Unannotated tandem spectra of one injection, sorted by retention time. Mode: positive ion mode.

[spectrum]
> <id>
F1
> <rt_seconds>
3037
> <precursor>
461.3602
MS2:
  99.1357 (239)
  113.1487 (71)
  140.1288 (10)
  149.0834 (87)
  155.1715 (443)
  167.0349 (35)
  181.2088 (19)
  191.2192 (11)
  195.1281 (115)
  279.3465 (15)
  289.1053 (934)
  290.3362 (17)
  303.3220 (558)
  307.2905 (259)
  321.2134 (152)
  339.3031 (38)
  363.4398 (11)
  377.6511 (16)
  403.4021 (11)
  405.2954 (34)
  416.2954 (10)
  443.6682 (143)
  445.1317 (999)

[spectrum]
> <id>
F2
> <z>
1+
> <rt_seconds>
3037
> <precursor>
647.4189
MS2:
  423.1697 (8)
  479.2327 (54)
  535.2950 (306)
  591.3575 (474)
  647.4197 (999)

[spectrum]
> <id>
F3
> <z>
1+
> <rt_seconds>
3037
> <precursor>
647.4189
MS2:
  479.2542 (24)
  535.3361 (109)
  591.4196 (999)
  592.0337 (37)

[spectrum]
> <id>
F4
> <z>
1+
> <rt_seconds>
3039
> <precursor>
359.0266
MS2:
  128.0352 (272)
  163.1465 (521)
  182.0976 (284)
  185.0060 (276)
  191.1800 (370)
  251.0470 (435)
  256.0988 (329)
  265.0249 (999)
  300.1059 (287)

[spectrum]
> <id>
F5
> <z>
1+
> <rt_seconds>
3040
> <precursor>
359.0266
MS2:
  81.0749 (90)
  97.0846 (76)
  109.1501 (160)
  121.1011 (179)
  125.0751 (78)
  148.0999 (86)
  149.1755 (203)
  176.0650 (87)
  201.1736 (132)
  205.1710 (201)
  215.1425 (70)
  219.2782 (188)
  240.7921 (288)
  245.2905 (92)
  247.1917 (125)
  249.0913 (81)
  251.2969 (170)
  255.2582 (200)
  267.3044 (99)
  270.3239 (67)
  285.0852 (146)
  291.1225 (203)
  300.0508 (75)
  303.2944 (552)
  317.2934 (201)
  341.3066 (999)
  342.0073 (202)
  343.1532 (122)
  350.7614 (112)

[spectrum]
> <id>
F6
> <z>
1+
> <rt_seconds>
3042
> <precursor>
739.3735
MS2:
  95.0849 (43)
  97.1007 (14)
  98.9834 (29)
  109.1005 (23)
  111.1166 (15)
  121.1006 (26)
  123.1166 (14)
  124.9994 (27)
  135.1160 (32)
  149.1313 (13)
  155.0098 (240)
  184.0726 (999)
  185.0762 (82)
  195.0414 (28)
  211.0358 (145)
  219.2787 (11)
  246.2512 (10)
  247.2413 (23)
  265.2522 (54)
  303.2702 (28)
  393.1673 (11)
  401.2417 (29)
  418.9720 (11)
  432.9893 (11)
  452.3083 (13)
  598.4778 (19)
  647.4167 (28)
  648.4236 (99)

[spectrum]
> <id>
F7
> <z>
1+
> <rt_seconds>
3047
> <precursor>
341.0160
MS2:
  324.9850 (188)
  326.9655 (10)
  341.0161 (999)

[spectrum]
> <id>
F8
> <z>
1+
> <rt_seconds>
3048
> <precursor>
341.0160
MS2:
  281.3140 (51)
  285.0966 (53)
  299.3612 (21)
  306.0427 (28)
  325.0165 (999)
  326.0561 (648)
  327.0390 (22)

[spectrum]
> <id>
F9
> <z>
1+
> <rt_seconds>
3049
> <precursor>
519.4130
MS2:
  123.1403 (25)
  137.1494 (27)
  149.1782 (47)
  151.1796 (49)
  165.2085 (23)
  193.1507 (22)
  219.2407 (16)
  223.2211 (15)
  249.2162 (24)
  252.1842 (17)
  263.3141 (22)
  279.3103 (20)
  280.1743 (15)
  349.3745 (18)
  351.3183 (17)
  355.4285 (26)
  365.3771 (35)
  377.3969 (16)
  379.3761 (26)
  393.4074 (39)
  407.4998 (21)
  417.4586 (20)
  435.3919 (20)
  445.4385 (22)
  459.4211 (18)
  461.5143 (87)
  463.3201 (164)
  474.5210 (16)
  475.6685 (23)
  477.5161 (27)
  483.5786 (87)
  487.5969 (34)
  491.5783 (22)
  501.5479 (999)
  502.4988 (90)
  510.5577 (20)

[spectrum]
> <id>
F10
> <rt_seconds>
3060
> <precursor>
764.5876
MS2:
  184.0432 (532)
  283.3555 (10)
  309.3794 (11)
  401.3802 (11)
  526.3316 (11)
  577.5588 (54)
  578.5804 (70)
  579.6019 (859)
  623.5479 (516)
  624.1937 (17)
  688.5906 (11)
  706.6155 (999)
  708.5433 (12)
  729.7367 (17)
  740.1829 (10)
  746.7146 (78)
  747.8308 (17)

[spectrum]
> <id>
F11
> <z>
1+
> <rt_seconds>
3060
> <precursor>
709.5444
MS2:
  124.9992 (29)
  184.0726 (999)
  185.0761 (379)
  186.0768 (325)
  187.0806 (44)
  309.2779 (17)

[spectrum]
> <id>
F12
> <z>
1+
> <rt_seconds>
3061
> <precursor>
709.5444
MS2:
  184.0573 (999)
  185.0269 (418)
  186.0576 (332)
  187.1579 (48)
  309.3430 (10)
  323.2242 (19)
  651.6918 (21)
  653.4307 (64)
  691.0557 (13)
  691.7339 (16)
  692.6118 (12)

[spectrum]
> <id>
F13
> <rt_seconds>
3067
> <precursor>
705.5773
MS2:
  124.9992 (21)
  184.0726 (999)
  185.0761 (280)
  186.0768 (107)

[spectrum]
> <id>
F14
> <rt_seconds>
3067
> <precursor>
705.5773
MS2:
  184.0335 (999)
  185.0122 (164)
  186.1473 (76)
  687.5999 (104)

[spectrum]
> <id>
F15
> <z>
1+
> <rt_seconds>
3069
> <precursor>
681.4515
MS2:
  119.0851 (23)
  281.2459 (45)
  282.2502 (24)
  475.2592 (24)
  493.2473 (21)
  494.2509 (81)
  495.2556 (129)
  496.2677 (51)
  497.2690 (57)
  549.3096 (51)
  550.3142 (330)
  551.3167 (713)
  552.3293 (27)
  553.3333 (64)
  569.2947 (12)
  605.3742 (33)
  606.3766 (213)
  607.3791 (999)
  609.3920 (19)
  625.3614 (30)
  663.4420 (444)

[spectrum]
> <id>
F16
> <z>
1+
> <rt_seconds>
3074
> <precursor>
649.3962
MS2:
  175.1109 (40)
  227.1997 (233)
  228.2031 (134)
  255.2309 (224)
  256.2343 (161)
  281.2462 (44)
  307.1079 (34)
  309.2775 (37)
  331.1075 (50)
  363.1703 (261)
  387.1703 (533)
  419.2331 (69)
  439.2025 (19)
  443.2325 (58)
  480.2350 (26)
  481.2093 (168)
  495.2635 (125)
  535.2971 (26)
  536.2986 (168)
  537.2715 (999)
  551.3269 (46)
  591.3589 (14)
  592.3611 (189)
  593.3350 (495)

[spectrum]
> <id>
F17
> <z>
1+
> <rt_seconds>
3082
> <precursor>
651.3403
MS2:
  137.1762 (15)
  195.1709 (12)
  277.2582 (100)
  295.2351 (586)
  321.9709 (311)
  341.3793 (23)
  371.0318 (16)
  539.2703 (11)
  594.4496 (29)
  595.4362 (142)
  631.1408 (10)
  632.4136 (46)
  634.1516 (999)

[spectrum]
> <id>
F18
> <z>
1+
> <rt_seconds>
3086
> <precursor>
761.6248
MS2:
  184.0814 (999)
  185.1215 (195)
  211.1021 (28)
  281.1967 (28)
  283.3346 (175)
  309.3556 (123)
  310.3498 (52)
  396.3809 (30)
  477.3746 (31)
  483.4580 (52)
  497.5192 (25)
  510.4892 (32)
  520.9240 (45)
  523.2544 (33)
  576.5069 (526)
  578.5613 (27)
  579.4514 (28)
  589.5692 (26)
  612.5638 (25)
  619.6492 (43)
  620.5441 (332)
  621.5077 (44)
  623.3256 (26)
  661.5956 (33)
  663.8723 (28)
  667.3600 (26)
  701.4860 (77)
  702.6254 (56)
  703.5563 (376)
  705.6901 (26)
  726.7202 (44)
  738.2991 (25)
  743.7092 (229)
  744.7672 (112)
  750.7103 (39)
  753.0424 (60)

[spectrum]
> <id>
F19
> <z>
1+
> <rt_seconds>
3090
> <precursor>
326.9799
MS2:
  310.9612 (7)
  311.9578 (7)
  326.9831 (999)

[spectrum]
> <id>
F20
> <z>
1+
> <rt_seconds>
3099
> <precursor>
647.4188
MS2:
  479.2325 (91)
  535.2952 (633)
  591.3575 (999)
  647.4199 (750)

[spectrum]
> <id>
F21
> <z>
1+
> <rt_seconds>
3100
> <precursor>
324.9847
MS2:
  309.9623 (6)
  324.9851 (999)

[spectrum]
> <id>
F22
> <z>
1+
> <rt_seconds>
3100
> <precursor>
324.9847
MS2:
  113.0772 (51)
  123.1347 (116)
  153.1570 (58)
  157.1796 (59)
  165.1535 (62)
  203.2232 (54)
  211.1375 (82)
  227.0280 (59)
  239.2787 (49)
  240.7911 (106)
  251.3148 (45)
  267.3069 (109)
  268.3178 (48)
  269.2842 (89)
  279.2353 (175)
  280.1770 (234)
  289.3623 (123)
  293.2322 (47)
  307.3288 (999)

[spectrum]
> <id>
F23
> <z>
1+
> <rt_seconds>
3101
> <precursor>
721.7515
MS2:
  109.1009 (23)
  113.9892 (22)
  154.8395 (23)
  156.1378 (21)
  184.0726 (999)
  185.0761 (135)
  186.0763 (56)
  189.0892 (28)
  198.0881 (172)
  219.1739 (115)
  245.1531 (55)
  260.2240 (23)
  263.9818 (19)
  299.8477 (23)
  332.0924 (23)
  340.3202 (60)
  354.3719 (33)
  368.3872 (135)
  385.2668 (58)
  386.2751 (75)
  409.3485 (24)
  623.4928 (53)
  663.4501 (38)
  671.4543 (21)

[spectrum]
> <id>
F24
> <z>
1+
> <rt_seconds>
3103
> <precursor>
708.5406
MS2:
  124.9992 (28)
  184.0726 (999)
  185.0761 (252)
  186.0768 (110)

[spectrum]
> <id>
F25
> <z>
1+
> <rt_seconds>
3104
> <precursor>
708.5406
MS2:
  184.0597 (999)
  185.0539 (258)
  186.0448 (101)
  354.3784 (12)
  652.4189 (21)

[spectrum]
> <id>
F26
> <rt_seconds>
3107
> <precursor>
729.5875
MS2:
  184.0610 (999)
  524.6809 (15)
  545.5363 (13)
  546.5366 (96)
  669.6403 (117)
  670.5603 (797)
  671.4134 (10)
  711.6823 (159)

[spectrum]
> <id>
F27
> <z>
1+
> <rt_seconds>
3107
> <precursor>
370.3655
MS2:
  339.3245 (999)

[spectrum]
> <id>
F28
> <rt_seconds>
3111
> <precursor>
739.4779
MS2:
  95.0298 (51)
  111.1166 (75)
  117.9431 (57)
  133.0853 (84)
  137.8300 (51)
  163.8613 (54)
  170.9537 (61)
  184.0725 (999)
  185.0764 (92)
  212.9460 (57)
  232.2132 (52)
  283.2619 (352)
  284.2658 (131)
  309.2772 (236)
  310.2772 (93)
  329.3185 (120)
  354.3972 (50)
  365.3401 (117)
  398.4352 (169)
  450.3559 (63)
  478.3304 (119)
  494.0703 (70)
  598.4959 (174)
  647.4223 (142)
  648.4240 (326)
  672.0393 (56)
  735.7048 (54)

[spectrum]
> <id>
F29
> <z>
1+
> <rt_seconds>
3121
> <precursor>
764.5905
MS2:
  184.0372 (999)
  184.9872 (12)
  478.2645 (21)
  524.3314 (37)
  526.4163 (67)
  577.5746 (44)
  578.6094 (75)
  579.5463 (747)
  623.5203 (987)
  624.2860 (25)
  704.6542 (13)
  706.5504 (819)
  729.7764 (18)
  746.6279 (50)
  747.6516 (23)

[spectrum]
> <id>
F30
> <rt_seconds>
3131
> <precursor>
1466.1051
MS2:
  732.6814 (616)
  733.6683 (999)
  734.6379 (591)
  746.6621 (87)
  747.6670 (146)
  748.6691 (85)
  760.7413 (14)
  818.7814 (13)
  915.7133 (31)
  916.7400 (60)
  917.8365 (41)
  1407.2222 (52)

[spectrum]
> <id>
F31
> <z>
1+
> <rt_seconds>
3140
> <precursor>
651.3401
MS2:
  151.1217 (17)
  165.1751 (14)
  221.2066 (11)
  277.2690 (70)
  295.2516 (731)
  296.0090 (16)
  322.0163 (425)
  341.3882 (20)
  371.2192 (17)
  519.5677 (16)
  539.1696 (16)
  577.6737 (16)
  591.6207 (25)
  593.7255 (16)
  594.4292 (14)
  595.3852 (140)
  631.2421 (15)
  632.1151 (17)
  633.4158 (223)
  634.3246 (999)
  635.2656 (11)

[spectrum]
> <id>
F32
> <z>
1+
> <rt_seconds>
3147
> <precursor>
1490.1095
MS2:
  732.6181 (889)
  733.5964 (794)
  734.6418 (11)
  746.6630 (121)
  747.7106 (110)
  758.6459 (999)
  759.6095 (956)
  772.6201 (138)
  773.6499 (133)
  817.7250 (10)
  915.6616 (39)
  916.7302 (53)
  941.7358 (47)
  942.7659 (54)
  1432.1293 (93)
  1490.0968 (42)

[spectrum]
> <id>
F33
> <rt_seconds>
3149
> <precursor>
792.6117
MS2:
  184.0576 (155)
  185.1181 (11)
  401.3259 (11)
  605.5959 (141)
  606.6345 (184)
  607.5958 (999)
  609.6425 (18)
  612.6814 (11)
  650.6550 (13)
  651.5820 (107)
  707.6448 (15)
  732.6404 (15)
  733.5815 (132)
  734.5986 (339)
  757.6996 (11)
  774.6469 (34)
  775.7260 (30)

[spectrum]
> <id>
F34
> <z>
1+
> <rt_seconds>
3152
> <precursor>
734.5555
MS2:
  184.1090 (999)
  185.0887 (280)
  186.0996 (102)

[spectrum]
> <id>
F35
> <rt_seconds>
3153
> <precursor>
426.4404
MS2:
  95.0853 (14)
  109.1008 (24)
  156.0619 (13)
  174.2175 (13)
  178.1307 (13)
  270.3106 (13)
  292.1589 (14)
  300.3244 (28)
  310.3080 (20)
  324.3457 (12)
  352.3563 (21)
  366.4043 (21)
  370.4028 (377)
  396.4174 (69)
  408.4176 (999)

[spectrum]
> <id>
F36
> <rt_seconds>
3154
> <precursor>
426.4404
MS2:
  367.3567 (10)
  368.3953 (10)
  370.4286 (256)
  391.4569 (23)
  398.4569 (12)
  408.4496 (999)
  409.4463 (116)

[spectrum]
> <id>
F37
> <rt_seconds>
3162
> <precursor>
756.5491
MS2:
  184.0607 (999)
  185.0813 (12)
  326.3847 (12)
  412.4896 (10)
  460.5150 (11)
  461.5611 (14)
  476.1467 (15)
  572.5297 (35)
  573.5646 (82)
  615.6811 (20)
  695.8152 (24)
  696.5715 (199)
  697.5157 (746)
  721.6160 (12)
  737.8127 (13)
  738.6986 (56)
  739.6251 (20)

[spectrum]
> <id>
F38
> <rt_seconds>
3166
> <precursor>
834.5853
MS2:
  124.9992 (48)
  184.0726 (999)
  185.0761 (205)
  186.0769 (71)
  207.9973 (13)
  227.1997 (125)
  255.2309 (11)
  309.2774 (112)

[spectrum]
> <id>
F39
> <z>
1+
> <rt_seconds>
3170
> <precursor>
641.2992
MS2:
  249.3076 (31)
  267.2571 (442)
  339.9831 (171)
  585.5472 (32)
  622.3514 (23)
  624.1940 (999)

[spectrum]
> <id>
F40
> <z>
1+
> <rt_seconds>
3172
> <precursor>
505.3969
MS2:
  109.0904 (53)
  121.1597 (35)
  123.1008 (74)
  149.1558 (28)
  165.1842 (26)
  179.2038 (28)
  189.0154 (20)
  237.2939 (28)
  249.2294 (29)
  263.1734 (22)
  267.1365 (46)
  279.3279 (23)
  293.3099 (23)
  295.3689 (28)
  307.3373 (22)
  333.3143 (31)
  337.3126 (22)
  361.3116 (43)
  377.3269 (21)
  379.4553 (52)
  391.3840 (21)
  393.4302 (29)
  407.4332 (24)
  421.3990 (39)
  435.4781 (37)
  445.5177 (104)
  447.5397 (100)
  449.4535 (450)
  450.4193 (98)
  459.5026 (80)
  461.3847 (42)
  475.5723 (78)
  477.6653 (28)
  486.7780 (43)
  487.5039 (999)
  488.4397 (165)

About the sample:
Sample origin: Homo sapiens
Instrument: LTQ Orbitrap Velos
Time: 36 h
Material: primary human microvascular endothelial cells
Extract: MPLEx chloroform phase (lipids)
Treatment: icMERS-CoV infection
Method: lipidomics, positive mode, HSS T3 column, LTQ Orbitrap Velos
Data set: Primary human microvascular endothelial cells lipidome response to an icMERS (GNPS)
